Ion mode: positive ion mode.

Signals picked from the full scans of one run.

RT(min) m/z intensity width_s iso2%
11.32 992.494 2.4e1 4 -
11.32 1057.513 2.4e1 4 -
11.32 355.261 2.3e1 3 -
11.33 562.227 2.7e1 5 -
11.33 111.523 2.6e1 6 -
11.34 507.230 3.1e1 11 -
11.34 553.239 2.3e1 5 -
11.35 338.260 2.9e1 3 -
11.35 139.988 2.4e1 3 -
11.35 243.203 1.8e1 4 -
11.36 336.250 4.6e1 4 -
11.36 997.523 2.2e1 3 -
11.37 619.207 2.6e1 8 -
11.37 128.952 1.9e1 5 -
11.38 632.145 4.9e1 6 -
11.38 262.214 2.2e1 3 -
11.38 701.327 2.0e1 4 -
11.38 502.291 1.9e1 4 -
11.39 542.276 7.2e1 5 -
11.39 452.213 6.1e1 5 -
11.39 288.617 2.5e1 8 -
11.41 141.958 2.7e1 9 -
11.42 634.150 4.1e1 7 -
11.42 113.016 1.5e1 5 -
11.43 601.219 7.5e1 12 -
11.43 596.262 6.5e1 15 -
11.43 158.002 2.2e1 4 -
11.43 111.525 2.1e1 3 -
11.43 1148.415 1.9e1 3 -
11.44 632.158 5.7e1 5 -
11.44 637.159 5.4e1 5 -
11.44 507.236 3.6e1 5 -
11.44 562.226 3.3e1 4 -
11.44 1147.396 2.4e1 6 -
11.45 511.229 6.2e1 6 -
11.45 596.268 5.5e1 7 -
11.45 568.192 4.9e1 8 -
11.45 602.203 3.1e1 4 -
11.45 512.210 1.6e1 6 -
11.45 1037.492 1.5e1 3 -
11.46 511.218 4.4e1 5 -
11.46 1053.538 3.7e1 7 -
11.46 632.143 3.7e1 4 -
11.46 543.732 2.5e1 4 -
11.46 115.968 2.0e1 21 -
11.47 494.298 1.5e1 5 -
11.47 311.013 1.4e1 5 -
11.48 498.282 6.1e1 9 -
11.48 569.197 4.2e1 4 -
11.48 487.208 3.7e1 3 -
11.48 286.109 3.1e1 5 -
11.48 553.239 2.9e1 3 -
11.48 544.235 3.3e1 8 -
11.48 571.194 2.9e1 4 -
11.48 279.220 2.3e1 7 -
11.48 598.267 1.7e1 7 -
11.49 263.225 1.9e1 5 -
11.49 112.521 1.9e1 10 -
11.49 366.359 1.7e1 6 -
11.50 597.255 4.8e1 9 -
11.50 229.140 1.5e1 7 -
11.51 158.004 3.3e1 3 -
11.51 701.300 2.4e1 4 -
11.51 431.165 1.8e1 4 -
11.53 333.231 3.0e1 10 -
11.53 501.246 1.9e1 3 -
11.54 113.020 1.9e1 5 -
11.56 139.993 2.8e1 3 -
11.56 130.965 1.8e1 3 -
11.57 143.959 1.9e1 3 -
11.58 529.217 4.2e1 14 -
11.59 128.955 2.5e1 22 -
11.61 469.200 2.3e1 10 -
11.62 487.208 5.4e1 5 -
11.62 336.242 5.2e1 4 -
11.62 619.228 3.1e1 5 -
11.62 338.265 2.8e1 4 -
11.62 511.210 2.4e1 8 -
11.62 115.970 2.2e1 10 -
11.62 505.208 1.8e1 4 -
11.63 569.204 2.8e1 6 -
11.63 610.179 1.8e1 2 -
11.64 262.211 1.6e1 5 -
11.64 279.224 7.4e1 4 -
11.66 546.321 4.9e1 8 -
11.66 560.341 4.7e1 9 -
11.66 1051.531 2.8e1 3 -
11.66 113.020 1.5e1 4 -
11.67 569.188 3.3e1 3 -
11.68 533.311 3.3e1 7 -
11.68 515.280 2.8e1 8 -
11.68 454.248 1.7e1 5 -
11.69 186.961 2.8e1 4 -
11.69 497.277 5.0e1 9 -
11.69 243.204 2.4e1 8 -
11.69 544.239 2.1e1 6 -
11.70 543.235 2.8e1 3 -
11.71 677.316 3.2e1 6 -
11.71 571.191 3.1e1 4 -
11.71 511.211 2.3e1 3 -
